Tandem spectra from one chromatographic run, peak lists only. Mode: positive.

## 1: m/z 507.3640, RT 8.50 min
m/z (Th)   Intensity
507.365    999
505.345    256
500.182    146
493.407    221
493.350    216
492.383    251
489.808    346
489.366    211
487.837    176
463.396    226
459.025    266
414.786    181
347.287    306
295.231    236
293.076    191
272.816    261
251.087    186
237.152    296
228.910    276
225.148    276
222.125    251
205.099    201
196.935    191
195.137    266
195.094    256
189.086    256
175.136    246
172.100    176
171.106    316
161.097    231
135.113    196
133.091    196
121.100    206
116.082    326
111.078    331
101.059    276

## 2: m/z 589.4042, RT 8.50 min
m/z (Th)   Intensity
589.412    999
587.456    436
587.409    400
563.421    581
553.415    545
542.420    445
541.476    518
469.437    436
465.225    672
451.336    409
449.311    436
441.378    527
441.349    400
435.853    636
402.729    381
392.897    481
391.043    545
365.133    400
347.208    463
333.166    509
314.196    418
311.236    427
302.807    590
262.126    500
259.161    590
253.218    708
244.845    472
236.210    490
215.130    390
207.171    490
197.113    554
185.114    445
159.100    563
130.164    500
120.085    608
95.087     536

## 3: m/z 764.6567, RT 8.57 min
m/z (Th)   Intensity
764.664    999
761.879    282
759.801    470
747.223    388
719.490    253
679.401    300
632.672    259
600.452    253
576.348    264
490.920    264
467.857    253
453.297    247
421.310    347
406.280    376
405.223    282
341.242    306
321.101    329
313.270    306
305.219    259
291.214    329
283.264    623
281.256    464
279.173    311
269.258    253
255.243    282
247.174    259
245.919    247
233.167    259
230.984    276
226.109    259
207.211    294
184.889    259
183.104    241
177.125    264
175.131    341
106.915    329

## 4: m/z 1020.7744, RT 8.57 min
m/z (Th)   Intensity
1020.763   999
1017.623   380
977.474    424
975.176    389
953.539    336
949.688    354
942.955    371
927.059    362
855.605    362
797.255    354
715.134    398
690.524    451
679.209    354
675.029    345
658.491    354
642.515    354
606.307    318
602.460    336
553.317    486
544.403    477
535.116    345
521.354    327
349.272    548
345.858    389
342.767    513
329.848    327
311.127    407
291.893    362
259.171    477
235.132    345
226.953    327
173.153    610
169.096    451
117.093    521
90.971     460
89.114     380

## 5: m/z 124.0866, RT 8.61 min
m/z (Th)   Intensity
124.087    999
107.088    221

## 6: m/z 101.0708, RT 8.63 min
m/z (Th)   Intensity
101.083    493
101.069    999
101.005    347

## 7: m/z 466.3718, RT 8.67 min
m/z (Th)   Intensity
464.441    506
464.404    612
464.359    506
463.807    692
451.403    573
449.394    546
431.329    480
430.396    480
422.392    692
403.691    453
400.799    666
373.872    559
372.835    493
352.806    639
336.258    666
333.882    626
329.198    666
320.115    666
314.749    999
284.821    480
282.254    600
281.249    666
260.940    506
239.798    466
229.205    559
222.122    639
200.860    559
183.211    680
173.150    466
149.060    799
141.168    600
131.069    719
109.099    826
105.067    906
97.104     586
82.989     612

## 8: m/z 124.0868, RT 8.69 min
m/z (Th)   Intensity
124.087    999
117.177    62

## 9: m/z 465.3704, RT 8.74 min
m/z (Th)   Intensity
465.365    999
463.343    153
460.700    162
456.329    270
451.378    175
450.378    158
449.397    203
447.413    391
430.364    288
398.036    185
384.229    315
347.195    189
329.816    220
315.212    194
298.863    180
296.869    257
278.841    297
264.795    158
254.875    175
252.876    130
251.055    149
247.928    153
227.271    153
226.947    216
215.007    27
184.895    266
158.964    252
151.111    261
128.150    207
123.119    288
121.096    203
107.966    257
90.982     373

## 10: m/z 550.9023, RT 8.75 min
m/z (Th)   Intensity
550.907    297
548.473    404
548.415    234
545.466    327
542.902    253
536.998    234
530.500    356
527.870    258
503.348    253
468.791    244
464.381    229
413.262    278
301.215    599
295.153    229
293.172    244
289.243    439
272.196    478
269.722    258
251.200    249
241.161    263
231.205    327
227.248    312
214.151    404
211.119    346
202.113    234
190.900    288
175.133    322
173.155    838
129.113    273
121.004    297
116.110    234
115.112    999
102.095    341
97.106     278
95.013     263
76.078     356

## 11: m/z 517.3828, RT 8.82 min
m/z (Th)   Intensity
517.388    999
515.416    531
515.371    300
515.317    238
514.451    412
501.414    286
498.529    307
498.356    286
495.228    238
451.361    217
448.060    580
404.746    259
400.359    314
397.251    489
391.302    224
382.131    384
354.814    307
278.910    251
275.119    405
268.961    328
267.093    203
262.932    251
262.152    230
261.145    440
242.106    307
233.170    370
233.116    363
226.950    314
216.920    349
200.868    363
199.132    398
198.889    335
184.894    412
140.093    440
136.124    419
111.072    818

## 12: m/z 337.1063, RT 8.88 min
m/z (Th)   Intensity
337.106    999
335.180    449
335.144    246
335.100    319
320.286    427
303.298    290
296.838    326
294.071    355
285.163    434
278.008    326
230.000    87
220.867    340
191.087    43
183.007    449
167.914    246
162.909    319

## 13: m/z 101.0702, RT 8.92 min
m/z (Th)   Intensity
101.071    999
97.235     36

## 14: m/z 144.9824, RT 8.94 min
m/z (Th)   Intensity
144.980    999
122.892    276
121.966    792
103.970    482
103.954    827
100.932    531

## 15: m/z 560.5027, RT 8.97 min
m/z (Th)   Intensity
560.501    862
545.429    401
541.406    359
528.505    615
527.500    888
489.318    487
411.376    452
393.953    359
373.100    452
363.176    359
360.238    555
344.777    478
329.242    615
326.945    401
322.275    897
316.300    504
304.258    427
298.272    785
295.979    393
280.271    538
264.303    546
262.255    435
243.122    435
228.120    470
226.962    999
218.043    359
201.144    350
176.141    632
175.976    572
167.140    470
158.966    666
140.065    384
137.865    470
132.993    529
123.119    393
119.087    529

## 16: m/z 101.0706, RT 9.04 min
m/z (Th)   Intensity
101.072    811
101.013    739
100.110    999

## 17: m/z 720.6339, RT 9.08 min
m/z (Th)   Intensity
720.633    539
717.531    342
717.489    179
716.948    154
703.610    219
672.485    154
650.780    191
523.367    154
472.685    173
451.728    157
437.776    154
402.159    182
357.763    157
353.310    173
311.299    200
306.895    166
301.214    204
301.152    234
296.852    191
285.811    179
285.271    173
283.263    999
270.041    157
269.249    244
255.230    342
249.225    154
244.136    154
241.222    311
233.170    176
227.202    293
220.891    191
218.919    194
209.193    154
184.889    157
133.100    179
131.106    173

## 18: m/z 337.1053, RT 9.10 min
m/z (Th)   Intensity
337.106    999
335.115    323
298.883    309
288.017    44
285.344    44
267.113    433
227.214    103
202.998    242
198.965    44
193.831    44
190.905    301
174.991    353
152.107    353
127.117    404
97.102     162

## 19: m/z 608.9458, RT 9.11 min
m/z (Th)   Intensity
606.471    185
569.334    229
484.356    175
437.365    164
427.362    243
420.722    212
417.304    198
330.238    181
328.910    171
327.757    175
307.195    233
301.211    240
277.220    195
272.202    243
269.724    161
261.207    215
255.243    161
252.879    236
243.174    212
241.203    233
240.898    192
214.155    246
207.140    205
206.137    168
186.118    185
175.138    311
174.154    168
173.152    999
158.972    188
132.990    188
117.994    157
116.112    181
115.125    161
115.112    335
101.057    175
80.950     195

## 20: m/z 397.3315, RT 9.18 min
m/z (Th)   Intensity
397.331    435
395.346    574
395.257    444
379.308    537
376.240    259
359.963    55
357.151    444
350.834    611
318.932    55
302.829    731
296.859    333
284.808    481
226.953    999
200.953    250
184.887    462
181.095    509
158.972    527
157.073    490
156.080    379
155.089    555
155.068    823
134.089    481
109.064    546
90.976     407

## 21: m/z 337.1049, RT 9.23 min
m/z (Th)   Intensity
335.254    477
332.261    272
319.286    999
295.170    204
278.144    193
268.828    386
243.051    68
200.863    579
196.079    727
172.082    647
170.965    556
153.026    658
132.986    545
95.021     68

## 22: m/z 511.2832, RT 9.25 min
m/z (Th)   Intensity
511.278    525
509.396    273
494.423    331
493.107    288
490.475    266
486.499    395
482.840    251
466.796    288
465.374    259
442.875    424
439.847    352
406.741    223
361.931    259
320.870    302
310.837    216
271.222    338
251.260    367
249.188    316
243.147    481
239.170    302
228.889    230
226.946    302
216.897    237
203.177    388
203.145    331
186.982    439
184.897    223
177.114    273
177.088    410
170.963    338
164.919    295
160.946    367
142.939    999
120.986    395
119.085    338
107.964    266

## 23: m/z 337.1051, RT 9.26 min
m/z (Th)   Intensity
337.104    999
335.323    231
320.283    347
319.284    421
277.932    326
229.919    41
185.885    367
185.189    387
180.801    41
82.944     224
80.948     347

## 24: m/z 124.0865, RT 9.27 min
m/z (Th)   Intensity
124.086    999
124.038    76
123.971    67
123.090    71
123.051    139

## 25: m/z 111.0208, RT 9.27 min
m/z (Th)   Intensity
111.018    586
88.001     982
87.008     999

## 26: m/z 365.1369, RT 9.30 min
m/z (Th)   Intensity
365.137    999
363.191    205
355.777    33
347.324    355
347.283    278
320.859    294
315.727    377
311.156    261
295.935    33
276.873    250
258.132    94
252.905    272
228.949    222
226.950    594
224.987    283
221.039    150
216.923    255
215.010    250
206.900    233
185.896    305
184.889    216
173.981    194
161.024    255
90.976     294

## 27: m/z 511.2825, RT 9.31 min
m/z (Th)   Intensity
511.282    204
508.400    68
493.411    65
491.797    74
478.430    79
469.370    62
465.787    58
434.758    57
416.436    75
381.325    80
378.839    70
364.902    56
342.775    56
341.852    71
298.852    67
287.852    62
283.173    75
273.065    68
241.182    79
228.898    70
225.243    61
216.926    67
207.063    71
195.135    61
189.164    90
179.041    57
162.949    65
162.903    68
160.949    114
144.934    148
143.938    74
142.939    999
107.966    71
106.952    95
89.057     90
88.978     70

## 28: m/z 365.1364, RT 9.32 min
m/z (Th)   Intensity
365.133    999
326.248    284
323.728    340
319.276    295
306.154    176
296.866    250
252.871    307
226.965    210
184.888    386
179.168    34
176.011    403
175.992    409
162.906    335
158.967    352
99.114     193
90.978     454

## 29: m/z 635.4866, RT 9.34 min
m/z (Th)   Intensity
635.488    948
633.612    264
633.472    374
627.978    255
627.466    417
626.981    553
503.330    255
480.397    268
434.837    280
400.801    247
365.784    272
362.854    276
358.268    272
328.283    264
327.769    280
307.742    268
301.214    400
298.742    472
290.223    285
289.239    366
278.730    272
272.202    247
269.245    442
255.233    438
243.183    417
231.201    429
214.153    361
191.164    276
184.892    361
173.156    999
164.922    438
142.940    247
141.166    293
133.098    242
117.091    429
115.112    820

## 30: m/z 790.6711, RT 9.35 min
m/z (Th)   Intensity
788.631    384
741.215    230
697.983    235
593.496    262
552.845    285
546.641    226
504.807    280
489.771    244
466.925    230
445.833    221
415.365    289
392.199    208
376.772    253
369.788    280
338.775    235
326.794    240
321.868    262
317.195    253
311.289    230
310.283    235
309.278    999
308.374    249
304.831    335
295.260    452
285.079    240
283.260    366
281.245    669
242.995    280
226.953    285
206.108    344
187.153    217
184.890    226
165.129    208
133.087    457
111.118    357
99.081     267

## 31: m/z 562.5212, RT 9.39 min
m/z (Th)   Intensity
562.525    999
560.465    132
560.452    140
560.391    113
559.478    118
544.519    265
543.378    132
501.383    128
374.333    116
351.810    154
343.776    147
308.751    164
306.158    130
305.379    125
300.845    149
298.273    270
296.291    118
286.222    118
286.191    176
281.263    229
280.262    537
276.972    120
270.967    113
263.244    149
263.206    159
260.240    152
257.209    106
251.228    118
243.947    137
228.126    164
206.140    111
199.161    118
179.006    120
158.965    113
127.146    113
97.098     128

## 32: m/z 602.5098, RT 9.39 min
m/z (Th)   Intensity
602.513    999
600.925    122
600.486    95
596.401    84
544.672    93
524.245    100
495.095    80
484.344    87
469.325    86
432.771    98
413.382    129
411.375    98
411.350    78
400.665    87
383.738    84
383.325    84
376.984    111
345.201    106
317.170    89
309.281    86
299.251    82
285.274    111
281.243    84
267.228    102
267.103    78
263.235    75
261.113    75
254.960    77
251.232    95
248.175    102
240.161    97
227.963    128
213.157    104
156.990    95
117.093    117
115.960    109

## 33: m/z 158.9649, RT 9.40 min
m/z (Th)   Intensity
102.093    275
90.976     999
89.951     329

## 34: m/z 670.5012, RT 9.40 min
m/z (Th)   Intensity
670.508    270
668.625    286
667.552    265
667.121    338
651.561    255
635.470    245
605.521    250
603.523    245
602.513    999
602.109    245
563.076    270
505.392    276
467.019    276
432.841    297
418.719    291
408.760    255
405.354    245
381.824    276
369.354    239
352.896    286
346.787    245
309.279    307
295.272    245
286.282    250
282.160    245
281.243    338
277.144    239
257.247    239
211.139    239
200.862    270
195.098    260
166.093    281
139.111    250
133.064    323
129.070    307
117.088    260

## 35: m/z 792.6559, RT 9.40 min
m/z (Th)   Intensity
792.652    516
790.582    219
789.327    197
788.880    290
788.712    219
726.406    193
697.982    175
647.417    189
514.374    260
479.482    197
443.384    193
435.276    175
429.362    186
380.858    290
371.228    200
321.247    252
311.296    178
310.284    219
309.281    308
283.268    427
282.304    200
282.249    435
281.248    999
253.225    305
247.208    182
239.090    189
237.225    219
227.205    186
219.163    208
217.190    186
213.244    227
147.118    330
133.083    204
125.099    175
115.044    200
91.052     230

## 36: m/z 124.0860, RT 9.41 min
m/z (Th)   Intensity
124.118    159
124.088    999
124.041    87
123.165    54
123.090    134

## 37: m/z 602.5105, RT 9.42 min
m/z (Th)   Intensity
602.514    999
600.657    73
599.561    73
599.470    79
588.457    84
582.435    73
581.523    112
578.316    73
564.535    69
517.409    86
506.560    95
456.214    76
450.985    75
411.381    81
369.351    70
363.934    69
355.309    82
347.265    67
336.106    76
320.233    98
313.260    82
308.992    93
302.831    70
298.873    75
293.202    89
284.818    78
284.248    73
282.882    67
270.081    82
268.238    70
253.212    93
231.940    89
226.953    107
213.145    79
173.082    76
117.087    73

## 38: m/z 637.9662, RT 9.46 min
m/z (Th)   Intensity
637.969    698
635.992    999
635.504    313
511.305    409
468.955    313
465.337    361
431.201    319
427.272    301
413.383    355
356.783    662
350.276    349
333.821    331
309.279    313
300.791    337
299.238    313
298.743    385
281.250    367
272.708    313
272.199    999
269.728    301
261.220    500
255.241    337
244.165    421
242.221    470
214.154    427
206.917    355
187.148    355
186.124    313
185.130    385
184.895    367
174.157    385
173.153    608
166.098    295
164.919    319
115.119    421
115.112    385

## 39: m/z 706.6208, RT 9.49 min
m/z (Th)   Intensity
706.621    411
704.450    157
695.260    151
625.413    145
605.470    161
552.345    196
470.726    151
469.713    164
419.146    141
389.837    138
384.303    145
371.210    148
348.834    141
324.824    167
304.844    186
285.254    199
284.274    254
283.264    999
270.254    141
269.250    385
261.111    157
255.233    456
255.135    148
242.162    183
231.159    167
227.199    321
226.950    138
223.062    186
221.139    180
191.139    151
182.083    151
175.133    215
171.124    138
140.067    167
117.089    135
100.980    190

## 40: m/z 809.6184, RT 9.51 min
m/z (Th)   Intensity
807.572    583
806.893    510
806.577    510
806.487    520
806.346    833
805.324    573
642.838    718
628.244    697
537.470    510
525.024    603
474.836    624
431.085    552
397.271    520
371.232    687
330.245    510
326.826    749
307.240    645
307.119    760
299.753    843
297.280    541
290.238    677
284.110    531
255.236    895
235.056    541
233.170    562
231.120    562
199.170    614
182.894    739
175.131    541
173.155    999
171.142    874
168.126    614
147.101    603
145.121    552
117.089    520
115.076    687

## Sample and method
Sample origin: Homo sapiens
Acquired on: maXis
Method: C18 positive ESI, maXis Q-TOF
Clinical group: healthy
Material: skin swab, Foot
Time: week 9
Treatment: personal products resumed
Dataset: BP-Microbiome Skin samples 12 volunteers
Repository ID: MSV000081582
